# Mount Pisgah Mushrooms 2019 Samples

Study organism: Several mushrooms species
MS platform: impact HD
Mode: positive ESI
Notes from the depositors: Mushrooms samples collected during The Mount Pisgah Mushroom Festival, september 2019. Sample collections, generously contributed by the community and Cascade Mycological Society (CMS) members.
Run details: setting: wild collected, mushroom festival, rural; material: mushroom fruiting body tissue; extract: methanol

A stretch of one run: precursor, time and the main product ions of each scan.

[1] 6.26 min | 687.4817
124.0610:5 293.1992:6 317.2005:7 333.1951:7 335.2101:10 357.1868:4 373.2246:6 389.2203:4 463.2757:11 464.2836:4 684.4418:3 685.4650:100 687.4783:42

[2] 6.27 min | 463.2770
131.0208:1 355.2148:39 356.2185:10 373.2254:1 463.2764:100

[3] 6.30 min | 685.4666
137.0324:1 161.1118:1 249.1320:3 267.1434:1 317.1956:6 318.2001:1 319.2097:1 333.1920:4 334.1987:1 335.2078:5 336.2110:2 337.2253:1 337.2628:3 341.2001:1 349.1893:1 351.2066:1 353.2196:14 354.2262:2 373.2251:3 375.2444:1 389.2221:4 390.2277:1 391.2376:3 409.2477:4 545.3416:1 585.4156:1 586.4124:1 635.4235:1 651.4221:2 653.4437:1 682.3611:1 682.4468:1 682.4941:1 683.3811:1 683.4453:4 685.4662:100

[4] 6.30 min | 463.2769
105.0431:5 119.0580:4 181.0641:5 195.0804:3 223.0465:3 269.1300:3 319.2107:9 320.2138:3 339.2116:3 355.2151:35 356.2189:8 357.2346:4 373.2027:3 413.2988:3 429.2677:4 431.2901:3 445.2831:3 447.2755:5 460.2906:3 461.3190:8 463.2766:100

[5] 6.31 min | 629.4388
132.0766:1 317.1974:12 318.2005:3 319.2093:3 327.2169:5 333.1916:6 334.1945:1 335.2078:11 336.2100:1 349.1855:1 353.2209:3 489.3166:3 503.3372:1 609.4152:2 611.4297:2 612.4284:1 613.4453:2 626.4125:3 627.4247:37 629.4387:100

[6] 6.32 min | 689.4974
125.0702:1 277.2014:1 293.1978:1 317.1956:2 318.2031:1 333.1952:2 334.1962:2 335.2098:3 337.2271:1 337.2627:2 338.2656:2 351.2001:3 353.2202:19 354.2221:4 373.2194:1 376.2487:1 389.2115:1 390.2309:1 391.2380:2 409.2482:9 410.2538:1 589.4804:3 590.4812:2 651.4273:1 686.4696:33 687.4778:30 689.4965:100

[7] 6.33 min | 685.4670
149.1093:1 161.1116:1 185.0989:1 203.1251:1 227.1137:2 249.1331:3 267.1463:1 277.2014:1 317.1970:7 318.2038:2 333.1926:6 335.2075:5 336.2150:2 337.2594:5 338.2645:2 339.1811:2 351.1997:2 351.2372:2 353.2203:10 373.2242:4 374.2241:2 375.2423:1 389.2248:2 391.2383:4 407.2242:1 409.2502:6 491.3674:2 531.3981:3 546.3423:1 585.4078:1 589.4769:2 590.4844:1 622.0297:1 682.4749:1 683.4512:15 685.4665:100

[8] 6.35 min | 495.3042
93.0397:1 109.0742:1 123.0901:1 147.0995:1 154.9866:1 263.2210:1 337.2615:1 355.2143:25 356.2191:8 357.2203:1 464.2868:1 492.2993:2 492.3667:1 493.3134:2 493.3717:1 495.3038:100

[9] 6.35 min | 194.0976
77.0057:7 79.0228:16 103.0255:18 105.0185:6 105.0417:100 106.0441:5 107.0214:5 135.0194:4

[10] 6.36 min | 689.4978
105.0413:1 109.0732:1 140.0459:1 176.0442:1 245.2088:1 263.2258:1 293.1959:1 295.2088:1 313.2603:1 317.1976:1 332.1926:1 335.2054:2 337.2591:1 351.2034:1 353.2220:8 354.2208:2 391.2422:2 409.2519:6 410.2490:1 495.3073:1 501.1895:1 512.2680:1 529.3857:1 573.4787:1 575.5040:1 589.4783:1 590.4957:1 603.4169:1 651.4143:1 685.4734:1 686.4710:16 687.2686:1 687.3546:1 687.4804:20 689.4977:100

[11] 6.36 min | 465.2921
131.0197:1 357.2311:31 358.2346:7 463.2843:3 465.2923:100

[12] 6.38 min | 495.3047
337.2599:2 355.2144:35 356.2177:7 357.2232:1 373.2264:1 463.2739:2 493.3114:1 495.3035:100

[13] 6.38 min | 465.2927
123.0170:2 131.0190:2 147.0921:3 184.9564:2 263.1091:2 355.2118:2 357.2292:38 358.2375:8 463.2789:12 465.2914:100

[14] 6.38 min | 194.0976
77.0071:5 79.0233:23 95.0232:4 103.0250:22 105.0154:4 105.0420:100 106.0443:9 135.0194:3

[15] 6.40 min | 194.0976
79.0233:11 95.0185:5 103.0266:20 105.0175:6 105.0418:100 107.0201:4

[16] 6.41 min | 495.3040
163.0493:2 337.2600:3 355.2150:51 356.2172:15 357.2245:2 373.2282:2 495.3039:100

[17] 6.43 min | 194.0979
77.0075:5 79.0226:10 95.0182:3 103.0254:18 105.0194:4 105.0416:100 106.0445:10 107.0211:4

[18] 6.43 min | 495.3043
109.0726:8 154.9868:8 184.8676:5 184.9571:4 221.1329:4 245.2106:4 263.2230:6 293.1232:4 337.2639:15 355.2147:56 356.2227:9 357.2268:8 463.2719:6 493.3206:4 493.3550:8 495.3051:100

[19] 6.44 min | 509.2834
135.0923:2 143.0857:2 181.0639:2 256.2462:3 283.2476:8 337.2664:2 377.2339:4 379.2718:2 395.2429:4 421.2836:2 465.2961:4 466.2858:2 467.3184:3 506.2381:2 507.3295:7 507.3909:2 509.2837:100

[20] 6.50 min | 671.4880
95.0541:3 107.0523:2 116.0253:2 163.1254:2 184.9615:3 187.1297:2 194.1039:2 232.1900:5 244.2115:2 262.2392:4 301.1973:3 301.2526:5 317.1998:13 318.2075:3 319.2119:4 320.2141:2 329.2887:3 337.2575:3 339.1802:8 341.1935:4 357.1920:3 373.2238:6 375.2417:8 376.2474:3 479.2091:3 488.4416:2 501.1906:2 502.2963:2 575.4983:11 576.5097:5 607.3795:2 612.4022:2 635.4255:7 636.4252:5 669.4727:53 671.4874:100

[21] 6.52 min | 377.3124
93.0417:4 107.0582:6 121.0749:5 142.0529:5 144.0675:4 149.1086:15 157.0782:100 158.0820:15 159.0941:55 160.0993:6 171.0960:9 183.0970:5 195.0987:5 197.1127:8 237.1482:3 251.1631:8 252.1711:4 253.1780:4 375.2973:13 377.3108:72

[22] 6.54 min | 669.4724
81.0400:1 149.1068:1 235.0382:1 263.2251:1 277.1994:1 295.2155:1 296.2247:1 317.1968:15 318.2039:3 319.2120:1 335.2088:1 338.2723:1 339.1852:3 340.1842:1 341.2003:1 349.2249:1 353.2169:1 354.2246:1 373.2274:8 374.2238:2 375.2432:1 376.2382:1 389.2166:1 391.2361:1 409.2535:1 410.2520:1 569.4596:1 575.5051:2 576.5085:1 622.0271:2 635.4229:5 636.4335:2 665.5001:1 666.4988:11 667.5002:5 669.4712:100

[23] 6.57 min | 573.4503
81.0389:9 93.0394:6 95.0558:6 99.0507:5 107.0582:8 109.0723:6 111.0515:3 121.0748:8 122.0786:6 133.0766:4 135.0905:6 137.0704:19 139.0875:7 145.0812:3 149.1089:12 151.0868:10 155.0815:3 159.0936:5 161.1089:7 163.0895:3 169.1017:4 173.1115:4 175.1263:5 189.0904:4 195.0776:3 195.1166:5 203.1325:3 249.2000:4 263.2258:3 277.2014:100 278.2066:18 279.2171:12 295.2139:57 296.2179:15 297.2260:3 571.4405:3

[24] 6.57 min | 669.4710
109.0728:2 121.0749:1 132.0783:1 232.1890:1 235.0420:1 277.1979:1 301.2014:1 301.2478:1 303.2260:1 317.1966:13 318.1989:3 319.2104:1 333.1955:1 335.2070:1 339.1822:1 341.1967:1 353.2260:1 373.2246:6 374.2281:1 375.2415:2 376.2607:1 391.2415:1 409.2510:1 433.2946:1 479.2037:1 497.4208:1 569.4798:1 573.4824:1 575.4961:1 622.0286:3 635.4260:2 665.4946:1 666.4986:8 667.4514:4 667.5045:2 669.4717:100

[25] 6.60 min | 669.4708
197.0594:2 277.2017:2 293.1940:1 301.2562:2 317.1974:22 318.2002:8 319.2056:2 335.2154:1 337.2679:2 339.1790:3 341.2016:3 373.2254:12 374.2293:6 375.2409:4 573.4786:2 575.5027:4 576.5134:2 622.0361:4 623.0313:3 666.4958:4 667.4558:49 669.4705:100

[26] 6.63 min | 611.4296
205.0492:1 245.2092:1 277.2041:1 284.9993:1 295.2132:2 315.1764:1 317.1965:30 318.1988:8 319.2128:5 329.2340:1 331.1722:1 333.1940:2 335.2062:1 355.0568:2 357.0577:1 371.0945:1 595.4300:1 597.4481:4 609.3099:1 609.3467:2 609.4062:2 611.4285:100

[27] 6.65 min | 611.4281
81.0377:1 83.0211:1 95.0568:2 107.0591:1 123.0165:1 123.0899:1 139.0897:1 149.1125:1 161.1102:1 212.2231:1 218.1057:1 235.1137:1 259.1902:1 263.2210:1 277.2017:2 282.2668:1 284.9950:2 295.2134:2 301.1963:1 317.1969:24 318.2012:5 319.2108:5 331.1776:1 333.1902:1 334.1912:1 335.2074:3 335.2485:1 355.0599:2 595.4721:1 597.4471:6 598.4474:3 609.3486:2 609.4219:1 611.4285:100

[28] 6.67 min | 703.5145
97.0717:1 109.0725:2 133.0773:1 161.1114:1 163.1301:1 233.2077:1 244.2098:3 245.2088:4 248.2248:1 258.2274:3 259.2256:4 262.2375:29 263.2406:6 276.2538:14 277.2581:3 280.2490:5 296.2486:2 324.2786:1 337.2667:2 340.2711:3 354.2924:2 367.2367:15 368.2404:4 423.2634:7 424.2741:2 490.4494:2 502.4563:13 503.4570:5 504.4681:4 505.4740:1 520.4672:7 521.4724:3 682.5276:3 683.5315:1 701.4989:6 703.5143:100

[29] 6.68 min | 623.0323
290.9147:4 331.9422:7 351.9490:7 353.9477:4 393.9643:18 413.9709:8 415.9646:10 455.9813:13 457.9787:5 475.9903:16 477.9829:31 540.0027:82 541.0061:7 558.0163:24 620.4107:31 620.9135:31 621.4178:10 623.0303:100

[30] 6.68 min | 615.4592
166.0660:3 317.1952:9 319.2169:4 321.2310:3 333.1931:3 501.1888:2 597.4458:10 598.4482:4 599.4563:3 612.4302:6 612.4686:3 613.3421:3 613.4426:73 615.4596:100

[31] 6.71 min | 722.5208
120.9414:1 132.0773:1 599.5026:2 600.5043:1 621.4876:3 622.4872:2 623.4905:1 719.4626:1 720.4673:1 722.5208:100

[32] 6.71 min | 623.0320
287.9338:5 291.9268:4 331.9422:6 333.9366:4 351.9484:6 393.9659:14 413.9702:8 415.9643:12 455.9812:16 457.9780:4 475.9907:16 477.9851:29 478.9738:5 540.0039:81 541.0057:10 558.0157:21 602.0242:4 620.4152:4 623.0320:100

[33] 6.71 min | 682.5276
83.0566:5 119.0581:6 121.0737:6 147.0928:5 149.1087:6 200.1832:4 203.1598:5 237.0958:6 244.2148:6 245.2085:16 246.0994:6 248.2195:5 258.2287:11 259.2261:10 262.2393:100 263.2422:16 276.2534:28 277.2020:16 277.2588:17 278.2051:8 279.2184:4 280.2502:14 293.1971:12 294.2667:11 295.2129:14 324.2763:8 354.2867:7 502.4588:27 503.4622:13 504.4673:13 505.4851:4 557.4650:5 622.0284:5 662.5748:4 679.4648:9 680.4603:6

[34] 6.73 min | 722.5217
86.0670:2 95.0557:4 107.0568:3 120.9405:15 123.0909:3 132.0771:6 153.1043:2 161.1137:2 184.0535:2 245.2072:3 259.1842:2 263.2220:4 264.2303:2 277.2071:2 279.2185:2 293.1993:4 295.2135:4 337.2643:2 439.2083:4 457.2283:5 479.2015:2 495.2640:2 599.5038:34 600.5069:14 601.5133:7 621.3731:3 621.4838:50 622.4890:23 623.4944:6 624.4945:2 629.4732:3 685.4409:4 719.4646:25 720.4670:11 720.5854:3 722.5214:100

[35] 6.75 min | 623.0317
289.9298:5 331.9422:9 351.9496:7 393.9617:16 395.9605:4 413.9693:8 415.9655:9 455.9839:15 457.9767:6 475.9891:20 477.9852:28 540.0029:86 541.0032:10 558.0148:29 623.0317:100

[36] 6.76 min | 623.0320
269.9198:4 289.9312:6 291.9264:4 331.9435:7 351.9538:7 353.9427:4 373.9564:5 393.9638:13 395.9551:4 413.9706:14 415.9640:10 455.9805:15 457.9777:5 475.9890:12 477.9828:29 478.9802:4 540.0028:76 541.0079:10 558.0154:27 623.0310:100

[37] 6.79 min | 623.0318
289.1295:6 289.9302:4 331.9422:9 351.9531:7 393.9623:14 413.9692:10 415.9669:13 455.9818:16 457.9775:5 475.9875:18 477.9850:28 540.0042:82 541.0077:11 558.0143:22 623.0319:100

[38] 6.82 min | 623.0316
287.9338:5 289.9294:6 331.9449:6 333.9384:5 393.9628:21 413.9727:9 415.9659:9 455.9827:18 475.9872:15 477.9842:33 540.0035:96 541.0079:9 558.0139:26 559.0126:4 623.0306:100

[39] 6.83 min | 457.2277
95.0568:7 105.0424:6 109.0771:7 119.0584:6 120.9407:7 123.0136:5 123.0907:8 135.0936:12 162.0295:6 164.9902:6 176.9679:9 184.8628:8 184.9604:7 194.0949:5 194.9834:16 235.0394:5 237.0914:6 255.1039:5 291.1002:12 315.2174:7 337.2618:78 338.2679:10 339.2740:8 347.1659:14 348.1716:7 359.2467:10 377.2539:6 439.2059:14 457.2274:100

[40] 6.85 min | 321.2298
95.0541:3 107.0564:3 109.0362:7 121.0760:4 123.0538:41 124.0573:5 135.0553:6 147.0910:4 179.1210:100 180.1259:14 265.1631:21 266.1663:5 319.1449:3 321.2305:32
